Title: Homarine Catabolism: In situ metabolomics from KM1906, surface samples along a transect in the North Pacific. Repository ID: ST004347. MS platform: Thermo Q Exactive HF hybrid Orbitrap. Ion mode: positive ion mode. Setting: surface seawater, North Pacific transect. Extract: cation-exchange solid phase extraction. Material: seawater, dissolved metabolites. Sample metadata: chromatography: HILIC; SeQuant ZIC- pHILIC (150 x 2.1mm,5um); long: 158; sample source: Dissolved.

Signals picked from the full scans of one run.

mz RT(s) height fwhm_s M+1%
123.056 561 3.3e4 23 -
409.950 561 2.7e4 22 -
184.061 561 2.1e4 18 -
96.033 561 2.0e4 69 -
70.041 561 1.9e4 17 -
124.100 561 1.7e4 26 -
141.074 562 5.7e4 20 -
82.053 562 3.4e4 24 -
127.087 562 2.5e4 79 -
520.356 562 2.4e4 22 -
216.067 562 1.6e4 7 -
256.821 562 3.2e4 21 -
149.117 562 2.3e4 158 -
231.875 562 2.2e4 18 -
147.077 562 1.8e4 21 -
138.907 563 6.6e4 24 -
140.904 563 5.2e4 22 -
196.865 563 4.2e4 22 -
123.067 563 1.9e4 33 -
148.040 563 1.9e4 65 -
216.940 563 1.8e4 19 -
219.941 563 1.8e4 19 -
122.072 563 1.7e4 46 -
135.067 563 1.7e4 21 -
324.217 563 1.7e4 29 -
185.165 563 1.6e4 24 -
115.051 563 1.6e4 25 -
221.938 563 1.6e4 17 -
156.984 564 3.7e4 20 -
84.056 564 2.7e4 27 -
289.176 564 2.0e4 31 -
195.136 564 2.0e4 9 -
233.872 564 1.9e4 19 -
291.831 564 1.8e4 10 -
101.080 564 1.7e4 22 -
202.108 564 1.7e4 26 -
185.154 564 1.6e4 6 -
158.097 564 1.5e4 27 -
332.186 564 1.5e4 10 -
244.118 565 5.5e4 69 -
148.035 565 5.2e4 32 -
407.953 565 2.1e4 22 -
230.065 565 2.1e4 71 -
263.952 565 1.7e4 14 -
200.103 565 1.6e4 16 -
314.780 566 2.4e4 10 -
314.147 566 2.3e4 55 -
288.156 566 2.1e4 17 -
213.094 566 1.6e4 33 -
193.134 566 1.5e4 22 -
243.207 566 1.5e4 24 -
96.922 567 3.8e4 27 -
200.008 567 1.9e4 19 -
145.082 567 1.8e4 13 -
227.299 567 1.8e4 67 -
456.884 567 1.8e4 44 -
126.066 567 1.8e4 94 -
304.249 567 1.7e4 62 -
104.108 568 5.5e4 35 -
351.992 568 4.3e4 22 -
121.975 568 3.3e4 24 -
214.943 568 2.3e4 22 -
158.081 568 1.7e4 39 -
222.950 568 1.5e4 19 -
205.993 569 2.9e4 21 -
123.972 569 2.2e4 11 -
150.126 569 2.2e4 16 -
217.119 569 2.0e4 22 -
105.034 569 1.8e4 128 -
162.076 569 1.8e4 31 -
200.859 569 1.7e4 22 -
294.033 570 5.0e4 27 -
254.824 570 2.9e4 18 -
109.077 570 2.4e4 10 -
258.818 570 2.2e4 19 -
155.107 570 2.2e4 88 -
123.117 570 1.7e4 11 -
198.863 571 5.3e4 22 -
226.108 572 3.4e4 73 -
174.994 572 2.2e4 37 -
230.175 572 1.9e4 17 -
110.061 572 1.6e4 39 -
182.033 572 1.5e4 22 -
152.126 573 3.7e4 15 -
166.087 573 2.3e4 22 -
198.918 573 1.7e4 11 -
117.111 573 1.7e4 15 -
154.086 573 1.6e4 6 -
251.223 573 1.5e4 6 -
133.061 574 2.5e4 16 -
458.847 574 2.1e4 34 -
117.139 574 1.6e4 4 -
342.107 574 1.5e4 9 -
336.862 575 2.4e4 34 -
311.905 575 1.9e4 8 -
153.077 575 1.7e4 77 -
276.895 576 3.8e4 17 -
142.080 576 2.0e4 9 -
89.060 577 1.7e4 22 -
414.840 578 1.6e4 9 -
155.950 578 1.5e4 9 -
116.053 579 1.6e4 52 -
343.154 579 1.5e4 45 -
128.082 579 1.5e4 7 -
196.976 580 1.7e4 10 -
211.072 580 1.6e4 18 -
77.039 581 3.0e4 67 -
252.145 581 1.6e4 33 -
145.097 581 1.5e4 19 -
160.097 582 2.2e4 52 -
120.941 582 1.7e4 10 -
164.092 582 1.5e4 18 -
430.025 583 1.6e4 27 -
147.081 584 1.7e4 48 -
163.116 584 1.7e4 9 -
101.080 584 1.6e4 11 -
187.144 585 5.3e4 19 -
298.910 585 1.9e4 20 -
216.067 585 1.7e4 21 -
157.170 585 1.7e4 33 -
277.099 585 1.6e4 8 -
183.161 586 3.3e4 84 -
255.021 586 2.3e4 11 -
211.097 586 1.6e4 9 -
304.176 587 1.5e4 18 -
60.058 588 3.6e4 22 -
124.041 588 1.7e4 12 -
142.997 588 1.6e4 36 -
128.057 588 2.6e4 19 -
420.332 588 1.9e4 47 -
167.039 588 1.6e4 14 -
151.087 588 1.5e4 7 -
206.017 589 2.9e4 12 -
223.038 589 2.5e4 22 -
266.101 589 1.7e4 30 -
156.150 589 1.5e4 5 -
445.165 589 1.5e4 15 -
151.097 590 2.2e4 15 -
141.955 590 1.6e4 50 -
184.035 591 6.7e4 15 -
136.047 591 3.1e4 10 -
256.059 591 2.9e4 32 -
291.069 591 2.1e4 87 -
202.180 591 2.0e4 23 -
267.003 591 2.0e4 10 -
225.135 591 1.8e4 15 -
475.894 591 1.5e4 26 -
222.950 591 1.5e4 25 -
126.053 592 3.5e4 71 -
160.133 592 3.1e4 12 -
166.975 592 2.3e4 71 -
124.041 592 2.0e4 33 -
245.021 592 1.8e4 15 -
288.290 592 1.7e4 6 -
146.093 592 1.5e4 17 -
89.060 592 1.5e4 6 -
141.114 593 6.7e4 85 -
162.053 593 4.0e4 17 -
178.108 593 3.5e4 25 -
171.068 593 2.4e4 11 -
422.870 593 2.3e4 20 -
438.830 593 2.0e4 28 -
273.145 593 1.8e4 8 -
151.112 593 1.6e4 16 -
140.980 593 1.6e4 17 -
110.060 593 1.6e4 6 -
188.027 594 2.9e4 30 -
97.065 594 1.8e4 164 -
210.930 594 1.7e4 59 -
116.127 594 1.7e4 23 -
130.134 595 2.0e4 45 -
360.150 595 1.6e4 7 -
212.033 596 3.7e4 59 -
284.295 596 1.5e4 10 -
116.082 596 1.5e4 14 -
146.118 597 4.7e4 18 -
213.036 597 4.2e4 15 -
166.054 597 2.0e4 11 -
223.960 597 1.7e4 14 -
358.877 597 1.5e4 19 -
152.046 598 3.1e4 16 -
214.984 598 2.7e4 146 -
395.920 598 2.0e4 42 -
397.916 598 1.9e4 29 -
198.149 598 1.5e4 10 -
202.934 598 1.5e4 7 -
101.060 599 1.8e4 91 -
213.094 600 1.9e4 20 -
356.989 600 1.5e4 5 -
290.035 601 1.7e4 21 -
227.301 601 2.0e4 45 -
228.123 601 1.9e4 33 -
161.056 601 1.8e4 14 -
97.051 602 2.2e4 16 -
340.349 602 1.8e4 50 -
157.170 602 1.6e4 10 -
194.998 602 1.5e4 5 -
360.324 602 1.5e4 22 -
239.026 603 5.0e4 16 -
120.056 603 4.2e4 12 -
196.061 603 3.2e4 14 -
257.037 603 2.8e4 16 -
182.045 603 2.5e4 13 -
165.058 603 2.4e4 8 -
137.057 603 2.2e4 17 -
143.045 603 2.1e4 19 -
229.118 603 2.1e4 12 -
136.062 603 1.9e4 28 -
101.080 603 1.6e4 10 -
380.859 603 1.5e4 6 -
69.045 604 3.9e4 18 -
85.052 604 3.7e4 15 -
123.056 604 2.8e4 16 -
140.107 604 2.1e4 26 -
73.040 604 2.1e4 14 -
252.025 604 2.0e4 10 -
114.067 604 1.8e4 34 -
106.066 604 1.7e4 25 -
416.374 604 1.5e4 7 -
107.061 605 2.6e4 17 -
140.144 605 2.0e4 68 -
288.290 605 1.6e4 37 -
141.984 605 1.5e4 29 -
101.108 606 4.0e4 96 -
188.948 606 1.8e4 47 -
157.097 606 1.7e4 11 -
304.248 606 1.5e4 30 -
224.113 607 1.7e4 19 -
316.955 607 1.6e4 31 -
105.070 607 1.5e4 22 -
154.050 608 4.0e4 14 -
291.966 608 3.0e4 17 -
253.006 608 2.4e4 14 -
277.988 608 2.3e4 18 -
266.101 608 2.0e4 48 -
125.082 608 1.8e4 20 -
135.067 608 1.7e4 8 -
144.081 608 1.6e4 15 -
226.036 608 1.5e4 37 -
244.264 608 1.5e4 7 -
318.939 608 1.5e4 32 -
250.051 609 6.0e4 69 -
381.956 609 2.5e4 20 -
369.135 609 2.2e4 39 -
254.010 609 2.0e4 15 -
89.060 609 1.6e4 62 -
205.069 610 2.1e4 20 -
465.098 610 1.8e4 15 -
357.099 610 1.8e4 21 -
202.144 610 1.7e4 13 -
110.061 610 1.7e4 15 -
142.996 610 1.5e4 13 -
77.039 611 3.5e4 20 -
507.012 611 3.0e4 12 -
317.018 611 2.8e4 14 -
350.994 611 2.7e4 13 -
352.028 611 1.7e4 7 -
357.073 611 1.6e4 14 -
126.092 612 1.8e4 19 -
106.075 612 1.6e4 19 -
393.054 613 2.3e4 14 -
209.013 613 1.7e4 16 -
299.067 614 4.1e4 18 -
123.067 614 2.3e4 39 -
243.109 614 2.2e4 11 -
115.087 614 1.7e4 34 -
297.974 614 4.3e4 16 -
315.984 614 3.4e4 18 -
528.995 614 3.0e4 14 -
487.080 614 2.5e4 15 -
108.045 614 2.0e4 14 -
171.102 614 1.6e4 12 -
117.066 615 3.2e4 22 -
396.396 615 2.0e4 6 -
186.197 615 1.6e4 30 -
124.051 616 1.7e4 24 -
179.064 616 1.7e4 86 -
360.852 617 1.7e4 7 -
203.103 618 3.7e4 31 -
159.077 618 3.1e4 16 -
471.938 618 1.6e4 6 -
91.051 619 3.3e4 66 -
162.985 619 2.5e4 111 -
261.144 619 2.1e4 39 -
357.099 619 1.7e4 48 -
332.186 619 1.7e4 13 -
122.072 619 1.6e4 15 -
180.028 619 1.5e4 8 -
186.953 620 3.7e4 194 -
120.085 620 2.3e4 15 -
122.085 620 2.1e4 16 -
160.982 621 2.3e4 19 -
196.976 621 1.9e4 20 -
134.081 622 5.0e4 16 -
156.052 622 2.8e4 17 -
420.332 622 1.9e4 89 -
158.046 623 3.0e4 14 -
123.117 623 1.9e4 90 -
209.013 623 1.5e4 18 -
60.058 624 4.9e4 93 -
164.092 625 3.2e4 15 -
162.076 625 1.9e4 24 -
284.295 625 1.5e4 32 -
221.028 626 2.0e4 15 -
290.035 626 1.8e4 39 -
158.097 626 1.8e4 14 -
177.064 626 1.8e4 12 -
252.046 626 1.6e4 16 -
173.129 627 1.7e4 18 -
141.955 628 4.3e4 21 -
199.046 628 2.5e4 16 -
384.359 628 1.9e4 15 -
225.976 628 1.7e4 8 -
135.067 628 1.6e4 9 -
110.061 628 1.5e4 22 -
334.090 628 2.1e4 77 -
416.374 628 1.7e4 35 -
143.107 628 1.6e4 10 -
120.066 629 4.4e4 18 -
176.128 629 3.5e4 18 -
157.097 629 1.7e4 23 -
147.040 630 3.1e4 13 -
122.072 630 2.1e4 47 -
130.134 630 1.8e4 19 -
164.982 630 1.7e4 43 -
556.843 630 1.6e4 19 -
163.937 631 1.9e4 19 -
128.107 631 1.7e4 159 -
174.994 632 1.9e4 45 -
360.181 632 1.8e4 24 -
353.267 632 1.5e4 7 -
141.984 632 1.5e4 11 -
97.017 633 7.9e4 58 -
200.968 633 2.4e4 31 -
318.028 633 1.7e4 16 -
183.040 633 1.7e4 15 -
127.076 633 1.6e4 68 -
223.038 634 5.8e4 15 -
240.065 634 4.7e4 12 -
211.072 634 1.9e4 17 -
146.093 634 1.7e4 35 -
288.984 634 1.7e4 7 -
208.935 635 4.4e4 81 -
176.093 635 3.6e4 84 -
354.099 635 3.4e4 71 -
396.395 635 2.1e4 20 -
238.108 635 1.8e4 12 -
392.961 635 1.6e4 27 -
202.934 635 1.6e4 17 -
174.088 636 2.3e4 23 -
126.067 636 1.9e4 33 -
252.046 636 1.8e4 6 -
304.176 636 1.7e4 31 -
202.180 636 1.7e4 34 -
274.910 637 2.2e4 56 -
298.909 637 2.1e4 41 -
193.134 637 1.7e4 16 -
220.926 637 1.6e4 16 -
139.112 637 1.5e4 6 -
127.087 638 2.3e4 17 -
124.051 638 1.8e4 13 -
360.852 638 1.7e4 18 -
232.912 638 1.6e4 10 -
71.050 638 1.5e4 15 -
189.124 639 2.3e4 21 -
131.082 639 2.3e4 27 -
167.107 639 2.2e4 45 -
129.957 639 1.6e4 22 -
380.859 640 2.3e4 35 -
318.896 640 1.6e4 10 -
106.972 641 2.2e4 38 -
296.918 641 2.0e4 11 -
304.900 641 1.7e4 27 -
165.068 642 1.8e4 9 -
456.884 642 1.8e4 19 -
170.118 642 1.7e4 13 -
374.854 642 1.6e4 15 -
252.145 643 6.7e4 18 -
203.956 643 4.8e4 45 -
335.979 643 4.3e4 161 -
230.917 643 3.0e4 40 -
239.128 643 2.1e4 72 -
98.061 643 2.0e4 101 -
86.097 643 2.0e4 83 -
258.917 643 1.8e4 11 -
96.056 644 5.2e4 11 -
151.097 644 2.0e4 109 -
106.066 644 1.7e4 11 -
107.061 645 2.3e4 14 -
125.082 645 1.7e4 30 -
97.051 645 1.7e4 14 -
70.041 645 1.7e4 27 -
189.087 646 2.6e4 21 -
202.934 646 1.8e4 9 -
288.290 647 1.9e4 37 -
198.128 647 1.5e4 15 -
211.097 647 1.5e4 11 -
107.967 648 4.4e4 42 -
124.041 648 2.1e4 32 -
84.081 648 1.9e4 16 -
